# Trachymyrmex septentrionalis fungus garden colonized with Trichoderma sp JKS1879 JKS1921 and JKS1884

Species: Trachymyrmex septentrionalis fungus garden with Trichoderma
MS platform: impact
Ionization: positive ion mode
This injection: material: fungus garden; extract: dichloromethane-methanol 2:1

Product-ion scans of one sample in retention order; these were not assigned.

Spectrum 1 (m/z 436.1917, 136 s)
{120.0896, 17}|{133.0533, 100}|{153.1037, 11}|{161.0493, 10}|{166.0874, 24}|{190.0724, 11}|{195.0790, 10}|{199.1079, 95}|{200.0567, 72}|{200.1081, 12}
{201.1275, 18}|{212.0965, 14}|{213.1201, 9}|{242.0670, 15}|{260.0787, 48}|{331.1459, 32}|{359.1421, 32}|{377.1652, 16}

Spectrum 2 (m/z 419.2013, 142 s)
{98.1031, 10}|{110.0741, 4}|{128.0742, 8}|{133.0538, 90}|{134.0584, 12}|{144.1048, 25}|{145.1073, 4}|{158.1219, 6}|{160.0623, 5}|{208.0580, 4}
{230.1389, 8}|{240.1239, 4}|{258.0887, 13}|{258.1342, 30}|{259.1406, 5}|{276.1448, 100}|{277.1500, 13}|{278.1442, 4}

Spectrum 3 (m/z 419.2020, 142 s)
{98.1018, 7}|{110.0746, 3}|{115.0448, 5}|{116.0753, 6}|{128.0730, 12}|{133.0535, 75}|{134.0555, 5}|{144.1056, 28}|{145.1088, 4}|{190.0739, 3}
{201.1221, 4}|{218.0891, 3}|{230.1412, 4}|{258.0890, 8}|{258.1349, 29}|{259.1393, 4}|{276.1447, 100}|{277.1456, 10}

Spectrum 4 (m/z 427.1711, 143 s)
{102.0614, 7}|{110.0744, 8}|{116.0752, 24}|{120.0831, 21}|{132.0848, 58}|{133.0526, 100}|{134.0618, 8}|{161.0491, 7}|{178.0867, 27}|{187.1080, 31}
{196.1172, 7}|{213.1244, 44}|{214.1232, 15}|{216.0877, 18}|{234.0977, 12}|{292.1178, 21}|{310.1268, 48}|{311.1315, 11}

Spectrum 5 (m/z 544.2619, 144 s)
{116.0757, 34}|{144.1056, 18}|{171.1158, 11}|{187.1071, 41}|{199.0746, 27}|{217.0791, 23}|{227.0648, 23}|{229.1208, 17}|{231.0644, 17}|{245.0771, 100}
{246.0812, 26}|{262.1333, 12}|{276.1466, 14}|{300.1147, 20}|{312.1508, 13}|{319.1624, 11}|{330.1249, 20}|{358.1640, 23}

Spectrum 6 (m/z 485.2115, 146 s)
{110.0759, 18}|{116.0729, 13}|{132.0845, 34}|{133.0534, 100}|{134.0583, 12}|{144.1032, 17}|{148.0807, 12}|{178.0879, 31}|{195.0845, 12}|{201.1251, 12}
{213.1261, 26}|{243.1116, 23}|{255.1460, 14}|{256.0857, 13}|{258.1315, 12}|{276.1428, 79}|{277.1502, 18}|{334.1425, 12}

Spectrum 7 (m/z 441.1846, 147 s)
{116.0762, 10}|{119.0401, 10}|{130.0891, 42}|{132.0847, 12}|{133.0533, 37}|{136.0792, 15}|{166.0853, 11}|{178.0876, 35}|{201.1269, 27}|{213.1235, 9}
{220.1019, 9}|{230.1006, 11}|{246.0944, 9}|{248.1133, 100}|{249.1182, 13}|{250.0910, 12}|{298.1270, 9}|{344.1232, 11}

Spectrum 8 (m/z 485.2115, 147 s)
{99.0987, 9}|{102.0619, 18}|{132.0825, 23}|{133.0524, 100}|{152.1064, 10}|{178.0875, 47}|{191.0763, 10}|{201.1311, 16}|{202.0728, 11}|{208.0993, 10}
{211.1534, 13}|{235.0868, 13}|{240.1008, 11}|{256.0827, 19}|{258.1345, 23}|{276.1422, 100}|{277.1497, 16}|{307.1680, 11}

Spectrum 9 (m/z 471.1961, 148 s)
{133.0526, 100}|{135.0737, 14}|{136.0802, 30}|{148.0788, 89}|{161.0462, 12}|{194.0826, 65}|{199.1087, 33}|{200.0577, 31}|{201.0561, 14}|{216.1033, 14}
{227.1391, 14}|{228.0876, 12}|{233.0932, 23}|{246.0978, 20}|{260.0805, 13}|{312.1109, 51}|{326.1220, 57}|{405.1862, 15}

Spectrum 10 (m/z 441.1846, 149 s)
{119.0411, 18}|{130.0900, 53}|{132.0833, 15}|{133.0537, 33}|{136.0781, 53}|{144.1098, 15}|{145.0657, 13}|{178.0883, 73}|{201.1224, 22}|{213.1246, 29}
{230.0987, 17}|{232.0836, 20}|{246.0939, 32}|{248.1118, 100}|{249.1097, 14}|{250.0928, 16}|{265.1082, 13}|{344.1252, 15}

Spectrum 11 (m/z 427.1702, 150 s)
{116.0761, 29}|{132.0836, 26}|{133.0530, 100}|{134.0576, 13}|{134.0993, 13}|{161.0464, 14}|{162.0916, 36}|{169.0998, 16}|{178.0868, 53}|{186.1246, 22}
{187.1090, 80}|{201.0864, 18}|{213.1238, 52}|{214.1217, 16}|{215.1043, 25}|{215.1404, 18}|{216.0883, 51}|{234.0985, 67}

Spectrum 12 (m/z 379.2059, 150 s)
{110.0778, 11}|{114.0957, 100}|{116.0766, 17}|{120.0864, 21}|{130.0726, 8}|{133.0552, 8}|{136.0789, 37}|{150.0928, 10}|{160.1007, 9}|{180.0995, 8}
{198.1186, 11}|{201.1283, 10}|{216.1199, 22}|{234.1241, 11}|{259.1647, 31}|{263.1370, 9}|{295.1664, 8}|{377.1482, 16}

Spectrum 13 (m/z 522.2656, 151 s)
{98.1045, 5}|{130.0885, 8}|{133.0533, 71}|{136.0801, 6}|{144.1050, 14}|{213.1267, 12}|{244.1188, 15}|{246.0622, 6}|{258.1327, 5}|{260.0797, 6}
{262.1300, 97}|{263.1307, 7}|{276.1431, 100}|{277.1050, 6}|{277.1483, 24}|{279.0903, 9}|{317.1412, 7}|{375.2063, 11}

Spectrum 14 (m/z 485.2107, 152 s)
{98.1033, 6}|{115.0435, 6}|{116.0769, 5}|{132.0835, 9}|{133.0531, 95}|{134.0596, 5}|{144.1068, 13}|{178.0878, 15}|{194.0820, 6}|{208.1010, 6}
{230.1386, 5}|{243.1123, 6}|{256.0786, 5}|{258.1352, 25}|{276.1432, 100}|{277.1451, 17}|{292.1019, 7}|{334.1428, 6}

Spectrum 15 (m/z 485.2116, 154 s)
{98.1027, 6}|{116.0763, 6}|{132.0839, 7}|{133.0527, 100}|{144.1051, 19}|{145.1094, 5}|{161.0480, 5}|{178.0882, 15}|{194.0837, 6}|{196.0642, 5}
{208.0964, 5}|{225.1759, 5}|{243.1129, 7}|{258.1357, 30}|{276.1439, 80}|{277.1451, 10}|{289.1161, 6}|{293.1685, 11}

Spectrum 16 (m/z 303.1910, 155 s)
{98.1015, 14}|{102.0614, 4}|{144.1063, 4}|{158.1201, 100}|{159.0938, 5}|{159.1241, 13}

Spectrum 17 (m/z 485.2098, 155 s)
{98.1021, 17}|{116.0731, 12}|{132.0817, 36}|{133.0531, 100}|{144.1011, 22}|{148.0800, 12}|{178.0889, 63}|{179.0930, 16}|{201.1237, 13}|{208.0993, 21}
{213.1249, 14}|{243.1109, 19}|{256.0813, 22}|{258.1323, 44}|{259.0853, 14}|{276.1450, 99}|{289.1147, 25}|{293.1710, 20}

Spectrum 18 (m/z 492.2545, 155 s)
{116.0746, 23}|{120.0865, 11}|{130.0857, 10}|{133.0526, 69}|{144.1117, 16}|{201.1230, 14}|{213.1198, 20}|{215.1407, 20}|{217.1253, 12}|{244.1190, 14}
{249.1291, 10}|{250.1206, 12}|{258.1310, 20}|{262.1285, 100}|{263.1319, 14}|{276.1443, 99}|{277.1452, 23}|{309.1422, 10}

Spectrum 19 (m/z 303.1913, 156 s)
{98.1019, 10}|{102.0570, 4}|{110.0751, 3}|{116.0752, 10}|{120.0851, 5}|{132.0850, 5}|{144.0829, 4}|{144.1060, 18}|{145.1136, 3}|{158.1208, 100}
{159.0916, 19}|{159.1205, 12}|{170.0599, 5}|{188.0717, 4}

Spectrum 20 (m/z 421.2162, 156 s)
{115.0448, 4}|{120.0842, 5}|{133.0530, 99}|{134.0555, 7}|{136.0767, 4}|{141.1076, 3}|{144.1061, 13}|{149.0801, 6}|{180.0662, 3}|{187.1105, 3}
{230.1374, 5}|{243.1728, 9}|{258.1338, 25}|{259.1380, 3}|{262.1229, 3}|{276.1444, 100}|{277.1485, 10}

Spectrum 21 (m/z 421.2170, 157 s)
{98.1014, 6}|{115.0438, 4}|{133.0532, 100}|{134.0556, 5}|{144.1051, 19}|{149.0792, 3}|{187.1127, 4}|{216.1228, 4}|{243.1717, 5}|{258.1328, 23}
{259.1389, 3}|{262.1285, 7}|{276.1445, 84}|{277.1458, 10}|{421.2176, 5}

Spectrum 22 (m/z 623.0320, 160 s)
{269.9370, 5}|{287.9468, 6}|{289.9430, 7}|{329.9574, 5}|{331.9518, 12}|{351.9614, 9}|{353.9539, 6}|{393.9696, 24}|{413.9765, 13}|{415.9709, 13}
{455.9867, 21}|{457.9809, 7}|{475.9918, 24}|{477.9889, 45}|{540.0053, 100}|{541.0082, 12}|{558.0156, 33}|{623.0314, 93}

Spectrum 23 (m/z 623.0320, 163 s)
{289.9435, 8}|{291.9391, 4}|{331.9537, 11}|{351.9584, 11}|{353.9540, 5}|{393.9695, 24}|{395.9643, 4}|{413.9760, 15}|{415.9720, 14}|{455.9861, 19}
{457.9822, 8}|{475.9937, 25}|{477.9893, 40}|{478.9885, 5}|{540.0051, 100}|{541.0089, 12}|{558.0168, 35}|{623.0330, 94}

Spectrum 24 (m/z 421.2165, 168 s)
{130.0900, 11}|{133.0531, 83}|{134.0566, 3}|{144.1052, 16}|{161.0472, 3}|{216.1237, 5}|{243.1716, 4}|{244.1180, 25}|{245.1211, 4}|{262.1288, 100}
{263.1325, 10}

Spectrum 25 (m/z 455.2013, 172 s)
{98.1028, 4}|{120.0841, 4}|{130.0899, 9}|{132.0830, 5}|{133.0532, 83}|{134.0568, 5}|{136.0795, 3}|{144.1047, 21}|{178.0877, 11}|{216.1251, 4}
{226.1089, 3}|{244.1194, 26}|{262.1288, 100}|{263.1316, 12}|{310.1292, 3}

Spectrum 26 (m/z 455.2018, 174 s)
{98.1026, 4}|{115.0428, 5}|{116.0747, 6}|{121.0682, 4}|{130.0894, 14}|{132.0853, 7}|{133.0528, 76}|{134.0584, 4}|{136.0801, 7}|{144.1052, 19}
{178.0881, 22}|{215.1379, 4}|{216.1246, 5}|{228.1367, 10}|{244.1184, 29}|{262.1290, 100}|{263.1338, 11}|{337.1770, 4}

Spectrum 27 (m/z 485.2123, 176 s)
{115.0426, 3}|{121.0704, 7}|{133.0535, 83}|{134.0565, 9}|{135.0738, 4}|{136.0788, 37}|{137.0839, 6}|{148.0780, 48}|{149.0799, 6}|{161.0470, 7}
{194.0819, 31}|{280.1162, 10}|{307.1643, 8}|{308.1109, 32}|{309.1154, 6}|{326.1229, 100}|{327.1264, 19}|{485.2182, 4}

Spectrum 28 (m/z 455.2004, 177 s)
{121.0699, 10}|{130.0902, 13}|{132.0834, 11}|{133.0518, 8}|{136.0784, 39}|{144.1050, 43}|{178.0880, 96}|{184.0741, 6}|{201.1267, 9}|{215.1412, 10}
{216.1249, 9}|{228.1342, 9}|{239.0888, 9}|{243.1351, 10}|{244.1177, 44}|{262.1287, 100}|{263.1297, 16}|{337.1755, 9}

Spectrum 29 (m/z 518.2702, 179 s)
{132.0863, 5}|{133.0545, 34}|{134.0528, 4}|{136.0770, 4}|{144.1044, 9}|{148.0762, 6}|{178.0877, 6}|{187.1460, 4}|{194.0799, 4}|{244.1201, 6}
{258.1332, 8}|{262.1289, 100}|{263.1321, 12}|{276.1440, 36}|{277.1469, 4}|{310.1267, 5}|{326.1225, 16}|{375.2113, 8}

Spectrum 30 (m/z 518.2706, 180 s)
{120.0852, 8}|{133.0533, 56}|{136.0770, 14}|{144.1054, 8}|{148.0819, 16}|{166.0895, 5}|{181.1012, 6}|{194.0804, 20}|{201.1223, 7}|{244.1204, 10}
{258.1327, 6}|{262.1298, 100}|{263.1345, 9}|{276.1445, 21}|{308.1092, 10}|{310.1294, 5}|{326.1244, 33}|{327.1267, 9}
